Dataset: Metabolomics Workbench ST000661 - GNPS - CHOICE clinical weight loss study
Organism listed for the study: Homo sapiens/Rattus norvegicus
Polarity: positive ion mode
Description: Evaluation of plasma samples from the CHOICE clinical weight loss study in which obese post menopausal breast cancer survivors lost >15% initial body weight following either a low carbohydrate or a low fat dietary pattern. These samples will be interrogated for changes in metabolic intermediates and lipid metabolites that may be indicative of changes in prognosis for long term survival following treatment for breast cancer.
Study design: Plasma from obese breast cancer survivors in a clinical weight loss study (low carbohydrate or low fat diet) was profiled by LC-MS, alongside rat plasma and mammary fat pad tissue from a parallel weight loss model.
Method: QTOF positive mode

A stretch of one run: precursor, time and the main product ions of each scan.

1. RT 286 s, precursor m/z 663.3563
215.1469 0.05 / 223.0519 0.08 / 271.2016 0.07 / 279.1132 0.05 / 335.1776 0.14 / 453.1230 0.19 / 454.1347 0.14 / 509.1853 0.45 / 510.1895 0.17 / 565.2524 0.25 / 566.2588 0.23 / 621.3095 0.42 / 622.3141 1.00 / 622.3555 0.07

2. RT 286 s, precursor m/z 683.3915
223.0509 0.02 / 336.1806 0.02 / 454.1246 0.03 / 455.1286 0.03 / 509.1818 0.02 / 510.1883 0.12 / 511.1907 0.17 / 566.2474 0.07 / 567.2531 0.15 / 621.3126 0.05 / 622.3113 0.20 / 623.3148 1.00

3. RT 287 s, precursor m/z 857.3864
195.0353 0.21 / 237.0829 1.00 / 237.1269 0.02 / 643.2810 0.08 / 663.0693 0.02 / 797.2100 0.02 / 801.4036 0.04 / 801.4174 0.03 / 857.3852 0.50

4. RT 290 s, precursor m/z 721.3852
100.1138 0.16 / 101.0724 0.20 / 101.0879 0.11 / 184.0734 0.37 / 451.2181 0.23 / 466.3625 0.17 / 538.4588 0.34 / 603.4131 0.11 / 622.3223 0.11 / 661.2844 0.11 / 662.4445 0.18 / 662.4635 0.37 / 703.3884 0.11 / 721.3769 1.00

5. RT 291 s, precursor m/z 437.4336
59.0649 0.44 / 195.0332 0.13 / 232.9810 0.29 / 256.9686 0.65 / 377.0558 0.23 / 437.4384 1.00

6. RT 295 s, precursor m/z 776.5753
125.0015 0.01 / 184.0726 0.51 / 582.4451 0.06 / 582.4600 0.01 / 612.3084 0.02 / 716.4582 0.06 / 716.4840 0.05 / 717.4471 0.02 / 774.0876 0.06 / 776.5751 1.00

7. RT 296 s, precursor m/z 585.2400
116.9720 0.04 / 195.0358 0.12 / 195.0437 0.09 / 196.0380 0.09 / 196.0469 0.08 / 197.0398 0.16 / 253.0886 0.12 / 348.9615 0.04 / 371.0627 0.33 / 390.0847 0.15 / 524.9742 0.55 / 567.0742 0.09 / 568.2101 0.18 / 585.2352 1.00

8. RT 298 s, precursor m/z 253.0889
59.0645 0.42 / 114.9526 0.04 / 116.9684 0.90 / 134.9794 0.07 / 152.9896 0.04 / 195.0360 1.00 / 253.0903 0.09

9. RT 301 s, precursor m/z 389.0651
116.9683 0.39 / 134.9778 0.04 / 152.9887 0.02 / 195.0357 1.00 / 371.0528 0.16 / 389.0612 0.05

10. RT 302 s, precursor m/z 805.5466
104.1115 0.02 / 146.9882 0.02 / 184.0735 0.03 / 217.0186 0.01 / 611.2010 0.18 / 622.4752 0.03 / 639.4579 0.01 / 691.4101 0.01 / 746.4786 0.03 / 746.4987 0.04 / 787.4437 0.05 / 787.6000 0.01 / 805.5531 1.00

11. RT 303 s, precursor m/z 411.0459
217.0179 1.00 / 411.0435 0.18

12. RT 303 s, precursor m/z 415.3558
151.0757 1.00 / 151.0879 0.26 / 165.0951 0.04 / 177.0936 0.53 / 191.1063 0.24 / 205.1167 0.70 / 219.1344 0.15 / 355.1020 0.07 / 355.1219 0.26 / 355.7282 0.26 / 364.7399 0.13 / 387.3386 0.21

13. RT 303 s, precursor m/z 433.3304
57.0744 0.24 / 71.0899 0.20 / 85.1053 0.32 / 127.1522 0.31 / 141.1615 0.10 / 149.0237 0.74 / 149.0358 0.17 / 195.0342 0.25 / 238.0857 0.08 / 239.0034 0.47 / 239.0901 0.39 / 275.1614 0.21 / 307.1894 0.13 / 433.3272 1.00

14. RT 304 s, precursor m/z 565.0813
116.9687 0.05 / 195.0357 0.23 / 252.9531 0.04 / 268.9453 0.02 / 311.0012 0.04 / 329.0067 0.16 / 371.0551 1.00 / 565.0822 0.06

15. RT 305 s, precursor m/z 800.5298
163.1127 0.09 / 179.1063 0.09 / 184.0751 1.00 / 219.1727 0.15 / 470.2231 0.07 / 526.3011 0.16 / 617.4409 0.11 / 688.4113 0.24 / 697.5423 0.12 / 698.5244 0.18 / 744.4810 0.25 / 782.5607 0.54

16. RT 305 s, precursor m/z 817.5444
163.1143 0.08 / 195.0354 0.12 / 219.1720 0.20 / 364.1930 0.18 / 470.2419 0.11 / 503.2954 0.08 / 526.2863 0.12 / 576.2805 0.20 / 632.3296 0.12 / 632.3629 0.05 / 688.3981 0.74 / 744.4611 0.26 / 757.5185 0.13 / 817.5433 1.00

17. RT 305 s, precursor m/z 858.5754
59.0642 0.10 / 59.0704 0.02 / 184.0722 0.14 / 247.9299 0.06 / 516.4885 0.58 / 534.4850 0.07 / 798.4749 0.12 / 858.5654 1.00

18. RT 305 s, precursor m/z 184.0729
71.0794 0.04 / 80.9749 0.12 / 83.0010 0.24 / 86.0976 0.41 / 98.9844 0.51 / 125.0004 1.00 / 184.0750 0.96

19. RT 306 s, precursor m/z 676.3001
86.0994 0.02 / 125.0002 0.06 / 184.0737 1.00 / 185.0768 0.11 / 616.1677 0.02 / 657.5374 0.04 / 658.5273 0.03 / 674.3896 0.02

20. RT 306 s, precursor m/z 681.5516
271.2050 0.03 / 279.1157 0.04 / 335.1717 0.03 / 468.4756 0.05 / 492.4811 0.06 / 498.4843 0.26 / 509.1878 0.18 / 565.2477 0.10 / 621.3098 0.38 / 621.3463 0.05 / 622.3223 0.02 / 622.4773 0.41 / 639.3201 0.12 / 681.5519 1.00

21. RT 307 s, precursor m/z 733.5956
184.0742 0.29 / 675.5414 1.00

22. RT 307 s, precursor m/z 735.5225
184.0751 0.23 / 444.2162 0.10 / 459.7664 0.09 / 503.2937 0.05 / 514.4580 0.22 / 638.4583 0.16 / 675.9760 0.15 / 676.4715 0.08 / 677.5503 0.37 / 697.5228 0.31 / 697.5497 0.17 / 705.4966 0.10 / 705.5154 0.21 / 735.5248 1.00

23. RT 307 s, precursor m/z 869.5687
184.0740 0.29 / 675.5417 1.00 / 869.5695 0.17

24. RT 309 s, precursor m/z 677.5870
125.0000 0.03 / 184.0736 1.00 / 185.0762 0.33 / 186.0779 0.16 / 659.5372 0.03

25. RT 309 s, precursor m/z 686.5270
125.0043 0.01 / 184.0710 0.25 / 185.0770 0.06 / 432.2180 0.02 / 474.4740 0.06 / 492.4691 0.13 / 492.5049 0.11 / 626.3221 0.10 / 645.2965 0.04 / 677.5463 0.10 / 686.5282 1.00

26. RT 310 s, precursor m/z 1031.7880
694.5212 0.10 / 694.5510 0.01 / 697.5469 0.01 / 742.5509 0.02 / 818.6147 0.02 / 819.5715 0.06 / 837.5093 0.05 / 837.6017 0.02 / 911.4691 0.02 / 911.4818 0.03 / 971.5126 0.02 / 1000.4745 0.02 / 1028.4329 0.02 / 1031.7845 1.00

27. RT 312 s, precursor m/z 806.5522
184.0734 0.18 / 222.0883 0.01 / 537.3419 0.02 / 550.3525 0.02 / 606.4144 0.01 / 621.4364 0.01 / 650.4426 0.02 / 661.4658 0.14 / 690.4683 0.02 / 693.4585 0.01 / 706.4648 0.01 / 724.5436 0.04 / 747.4883 0.02 / 806.5593 1.00

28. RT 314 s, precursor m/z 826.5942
86.0986 0.01 / 125.0009 0.05 / 184.0737 0.53 / 500.4885 0.01 / 643.5286 0.03 / 729.5336 0.03 / 783.0277 0.01 / 808.5837 0.58 / 808.6248 0.06 / 826.5900 1.00

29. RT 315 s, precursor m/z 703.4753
125.0005 0.03 / 184.0740 1.00 / 185.0768 0.32 / 186.0781 0.11 / 685.5517 0.03 / 701.3304 0.03

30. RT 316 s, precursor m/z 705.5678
124.9991 0.01 / 184.0739 0.29 / 185.0768 0.10 / 186.0779 0.11 / 187.0820 0.04 / 188.0828 0.02 / 219.1784 0.02 / 576.2667 0.01 / 687.5417 0.01 / 687.5701 0.01 / 687.5953 0.01 / 703.5637 0.01 / 705.5675 1.00

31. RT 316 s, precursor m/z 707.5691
184.0721 0.03 / 280.2667 0.01 / 492.4743 0.03 / 494.4933 0.07 / 500.4792 0.02 / 518.4859 0.02 / 524.5007 0.19 / 648.4960 0.23 / 648.5298 0.02 / 705.3148 0.03 / 707.5676 1.00

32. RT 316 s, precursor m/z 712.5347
184.0723 0.26 / 280.2596 0.04 / 500.4623 0.06 / 500.4801 0.06 / 518.4908 0.08 / 524.5074 0.21 / 701.5361 0.02 / 701.5634 0.10 / 701.5903 0.02 / 712.5389 1.00

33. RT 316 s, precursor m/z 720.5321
184.0731 0.04 / 262.2479 0.02 / 280.2652 0.03 / 346.0159 0.01 / 461.7922 0.01 / 461.8301 0.01 / 500.4867 0.13 / 518.4916 0.12 / 654.4033 0.02 / 680.4308 0.05 / 690.9988 0.06 / 695.4798 0.02 / 718.2211 0.02 / 720.5334 1.00

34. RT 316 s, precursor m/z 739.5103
162.9493 0.02 / 162.9606 0.01 / 444.2228 0.03 / 500.4820 0.03 / 503.2832 0.02 / 503.3057 0.01 / 538.7682 0.01 / 540.4744 0.13 / 556.4458 0.04 / 664.4684 0.04 / 664.4904 0.06 / 680.4424 0.18 / 739.5130 1.00

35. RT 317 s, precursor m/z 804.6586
104.1077 0.06 / 184.0734 0.13 / 185.0768 0.02 / 444.2148 0.02 / 680.4088 0.05 / 707.5287 0.05 / 723.5651 0.03 / 724.5235 0.02 / 799.5095 0.01 / 799.5430 0.04 / 801.9443 0.01 / 801.9763 0.01 / 802.0043 0.01 / 804.6638 1.00

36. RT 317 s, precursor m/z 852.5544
184.0736 0.21 / 575.5037 0.32 / 835.5159 0.08 / 835.5364 0.09 / 852.5494 1.00

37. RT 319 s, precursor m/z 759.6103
184.0734 0.39 / 701.5592 1.00

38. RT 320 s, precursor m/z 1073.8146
540.4825 0.02 / 584.2524 0.03 / 664.4674 0.13 / 664.4927 0.04 / 723.5417 1.00 / 724.5498 0.05 / 1070.8555 0.03 / 1073.8163 0.85

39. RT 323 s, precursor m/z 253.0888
59.0636 0.35 / 88.9374 0.02 / 114.9537 0.05 / 116.9686 0.66 / 134.9781 0.06 / 152.9905 0.03 / 195.0366 1.00 / 253.0907 0.09

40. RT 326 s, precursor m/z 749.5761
184.0752 0.06 / 185.0775 0.02 / 566.4919 0.64 / 690.4830 1.00 / 691.5654 0.11 / 711.5467 0.09 / 719.5276 0.05

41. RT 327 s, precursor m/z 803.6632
146.9821 0.09 / 184.0740 0.46 / 518.2701 0.06 / 597.4836 0.05 / 598.4911 0.14 / 619.4730 0.12 / 620.4742 0.92 / 743.4601 0.09 / 744.4642 1.00 / 800.9871 0.05 / 803.6611 0.96

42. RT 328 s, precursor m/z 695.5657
184.0758 0.01 / 482.4904 0.04 / 512.5013 0.21 / 580.5366 0.21 / 636.4922 0.21 / 636.5345 0.02 / 695.5645 1.00

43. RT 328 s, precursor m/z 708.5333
86.0974 0.02 / 184.0728 0.01 / 280.2628 0.02 / 455.7899 0.04 / 488.4836 0.10 / 506.4914 0.09 / 616.9967 0.01 / 642.4055 0.01 / 649.4617 0.01 / 668.4254 0.01 / 668.4455 0.01 / 678.9941 0.13 / 708.5330 1.00

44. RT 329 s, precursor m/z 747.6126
184.0731 0.40 / 689.5578 1.00 / 729.5942 0.03

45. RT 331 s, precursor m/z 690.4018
125.0011 0.03 / 184.0734 1.00 / 185.0763 0.14 / 672.5577 0.03 / 688.3645 0.02

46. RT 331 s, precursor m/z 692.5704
184.0730 0.68 / 185.0749 0.10 / 186.0775 0.10 / 692.5629 1.00

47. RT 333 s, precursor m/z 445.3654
139.0747 0.08 / 146.8758 0.02 / 147.0618 0.02 / 149.1367 0.06 / 161.0960 0.02 / 165.0876 0.07 / 289.2953 0.09 / 305.2183 0.07 / 307.3021 0.14 / 417.3784 0.20 / 427.3464 0.03 / 445.3646 1.00

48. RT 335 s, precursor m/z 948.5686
184.0731 0.11 / 754.5353 1.00 / 948.5615 0.33

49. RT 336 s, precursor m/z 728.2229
125.0005 0.04 / 184.0728 1.00 / 514.5004 0.04 / 698.5156 0.05

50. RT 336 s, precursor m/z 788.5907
184.0730 0.21 / 594.4838 0.06 / 730.5357 1.00 / 788.5816 0.40

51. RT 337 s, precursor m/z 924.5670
184.0732 0.14 / 203.1443 0.03 / 219.1740 0.14 / 730.5385 1.00 / 924.5619 0.27

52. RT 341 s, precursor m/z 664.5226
184.0734 0.54 / 219.1732 0.18 / 317.1421 0.16 / 317.1640 0.02 / 446.1652 0.47 / 604.2976 0.10 / 664.5205 1.00

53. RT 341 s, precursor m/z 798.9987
86.0992 0.03 / 124.9994 0.14 / 184.0735 1.00 / 780.5453 0.08 / 780.5797 0.08

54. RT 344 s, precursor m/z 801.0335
86.1003 0.03 / 124.9986 0.06 / 146.9826 0.06 / 163.0232 0.06 / 184.0720 0.99 / 219.1736 0.44 / 524.3146 0.22 / 573.4917 0.13 / 595.4663 0.66 / 719.4434 0.10 / 719.4733 0.07 / 719.4868 0.11 / 778.5282 0.62 / 801.0355 1.00

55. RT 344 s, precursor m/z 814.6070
184.0734 0.17 / 631.4692 0.11 / 755.4611 0.11 / 756.5533 1.00 / 814.6046 0.15

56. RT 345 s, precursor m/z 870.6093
184.0732 0.21 / 619.4621 0.02 / 631.4671 0.01 / 631.5000 0.06 / 687.4610 0.01 / 743.4505 0.01 / 756.5529 0.03 / 773.5651 0.03 / 802.5365 0.05 / 810.5284 0.06 / 814.5353 0.03 / 870.6006 1.00

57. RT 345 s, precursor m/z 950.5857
184.0728 0.10 / 756.5524 1.00 / 950.5811 0.20

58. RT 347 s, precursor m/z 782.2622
86.0978 0.02 / 125.0000 0.04 / 184.0726 1.00 / 185.0760 0.20

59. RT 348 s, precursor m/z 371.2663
116.9687 0.04 / 162.9477 0.71 / 195.0369 0.34 / 264.2712 0.16 / 362.2523 0.12 / 362.2681 0.19 / 371.2677 1.00

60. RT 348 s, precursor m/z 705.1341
86.0984 0.03 / 125.0002 0.05 / 184.0741 1.00 / 185.0768 0.18 / 686.5646 0.03

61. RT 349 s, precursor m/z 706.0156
86.0984 0.02 / 125.0006 0.04 / 184.0741 1.00 / 185.0772 0.32 / 186.0784 0.13 / 687.5759 0.03

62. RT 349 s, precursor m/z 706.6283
125.0008 0.03 / 184.0740 1.00 / 185.0771 0.46 / 186.0782 0.38 / 187.0811 0.05 / 688.5713 0.05

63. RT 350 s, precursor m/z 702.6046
124.9982 0.03 / 184.0737 1.00 / 685.5709 0.03

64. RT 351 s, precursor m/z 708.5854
86.0972 0.02 / 124.9987 0.03 / 184.0728 1.00 / 185.0773 0.33 / 186.0783 0.20 / 187.0794 0.06 / 350.2405 0.02 / 525.5192 0.02 / 706.2913 0.09

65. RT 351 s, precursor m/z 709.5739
86.1005 0.01 / 124.9975 0.01 / 184.0731 0.40 / 185.0748 0.14 / 186.0779 0.16 / 187.0804 0.02 / 496.5013 0.09 / 526.5215 0.23 / 650.5126 0.29 / 650.5427 0.13 / 707.3094 0.03 / 709.5757 1.00

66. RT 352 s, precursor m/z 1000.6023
184.0737 0.15 / 806.5686 1.00 / 1000.5939 0.22

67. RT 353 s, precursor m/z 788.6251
125.0005 0.01 / 184.0730 0.30 / 361.2749 0.01 / 502.3331 0.01 / 550.3262 0.01 / 599.5013 0.02 / 605.5029 0.02 / 605.5253 0.01 / 647.5029 0.16 / 729.4985 0.02 / 730.5378 0.01 / 770.6178 0.02 / 786.1187 0.01 / 788.6274 1.00

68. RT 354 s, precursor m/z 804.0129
125.0005 0.05 / 184.0726 1.00 / 185.0807 0.10 / 599.4772 0.07 / 620.4706 0.05 / 621.4827 0.16 / 744.5529 0.05 / 745.4771 0.07 / 745.5535 0.28 / 745.5851 0.16 / 782.5551 0.09 / 782.5797 0.08 / 783.5762 0.14 / 784.5816 0.15

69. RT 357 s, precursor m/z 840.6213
184.0729 0.20 / 782.5688 1.00

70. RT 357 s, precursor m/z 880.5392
184.0741 0.19 / 502.3237 0.02 / 603.5330 1.00 / 820.5049 0.04 / 821.4750 0.04 / 863.5460 0.04 / 863.5875 0.04

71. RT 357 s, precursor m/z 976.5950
184.0727 0.12 / 782.5690 1.00 / 976.5922 0.20

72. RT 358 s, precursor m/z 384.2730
55.0586 0.02 / 118.9204 0.07 / 136.9317 0.06 / 162.9470 0.37 / 180.9595 0.05 / 184.0721 0.04 / 222.0234 0.12 / 240.0320 0.08 / 262.2525 0.18 / 262.2804 0.06 / 266.1655 0.02 / 299.1678 0.03 / 375.2673 0.33 / 384.2743 1.00

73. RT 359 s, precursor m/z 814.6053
86.1003 0.04 / 184.0738 0.62 / 502.3338 0.02 / 673.5180 0.04 / 756.5544 1.00 / 756.6063 0.05

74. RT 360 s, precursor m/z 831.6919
184.0730 0.80 / 185.0756 0.08 / 648.5039 0.16 / 771.4910 0.04 / 772.4814 0.16 / 828.9531 0.03 / 831.6913 1.00

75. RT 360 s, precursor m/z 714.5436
184.0717 0.62 / 573.4921 1.00

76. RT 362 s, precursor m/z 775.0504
125.0005 0.02 / 184.0718 0.19 / 186.0737 0.03 / 444.2417 0.09 / 478.3390 0.07 / 623.5027 0.11 / 775.0541 1.00

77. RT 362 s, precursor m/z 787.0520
184.0674 0.02 / 184.0804 0.02 / 478.3376 0.08 / 528.5190 0.03 / 550.3260 0.04 / 593.0618 0.01 / 623.5027 0.06 / 658.9387 0.05 / 708.4658 0.05 / 757.5137 0.05 / 787.0576 1.00

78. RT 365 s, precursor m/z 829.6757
146.9819 0.04 / 184.0736 0.04 / 624.5042 0.09 / 645.4855 0.11 / 646.4868 0.86 / 769.4724 0.07 / 770.4774 1.00 / 829.6719 0.09

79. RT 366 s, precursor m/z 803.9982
86.0972 0.06 / 124.9969 0.05 / 184.0749 1.00 / 185.0787 0.15 / 185.0956 0.02 / 219.1793 0.04 / 431.4521 0.05 / 782.5574 0.06 / 782.5860 0.13 / 783.5749 0.10 / 784.5770 0.07

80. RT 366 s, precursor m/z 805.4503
125.0002 0.03 / 184.0735 1.00 / 496.3338 0.02 / 621.4801 0.02 / 622.4836 0.08 / 746.4799 0.02 / 783.5737 0.02 / 787.6302 0.05 / 803.0767 0.08

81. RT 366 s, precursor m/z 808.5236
125.0009 0.04 / 184.0740 1.00 / 185.0767 0.25 / 186.0777 0.09 / 806.0142 0.07

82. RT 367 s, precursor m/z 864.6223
184.0734 0.15 / 522.5225 0.03 / 540.5356 0.05 / 806.5692 1.00 / 864.6232 0.13

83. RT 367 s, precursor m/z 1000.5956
184.0733 0.10 / 806.5685 1.00 / 1000.5972 0.20

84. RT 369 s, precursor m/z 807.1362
86.0988 0.03 / 125.0004 0.07 / 184.0737 1.00 / 496.3383 0.04 / 782.5655 0.13

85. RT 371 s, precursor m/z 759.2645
86.0983 0.03 / 125.0007 0.05 / 184.0739 1.00 / 185.0760 0.02 / 756.1616 0.02

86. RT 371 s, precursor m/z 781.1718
124.9988 0.08 / 184.0726 1.00 / 185.0847 0.07 / 597.4606 0.09 / 597.4916 0.31 / 721.4803 0.46 / 759.5723 0.05 / 760.5725 0.07

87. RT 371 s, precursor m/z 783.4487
125.0003 0.04 / 184.0739 1.00 / 185.0766 0.14 / 781.0877 0.04

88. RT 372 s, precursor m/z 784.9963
86.0985 0.02 / 125.0003 0.05 / 184.0737 1.00 / 185.0769 0.27 / 186.0779 0.10 / 782.0900 0.03

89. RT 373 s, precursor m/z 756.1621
124.9987 0.04 / 184.0738 1.00

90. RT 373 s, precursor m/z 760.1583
86.0985 0.03 / 125.0003 0.06 / 184.0737 1.00 / 185.0763 0.16 / 757.1602 0.02

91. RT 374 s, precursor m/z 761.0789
86.0985 0.02 / 125.0002 0.05 / 184.0733 1.00 / 185.0761 0.30 / 186.0777 0.12 / 758.1678 0.03
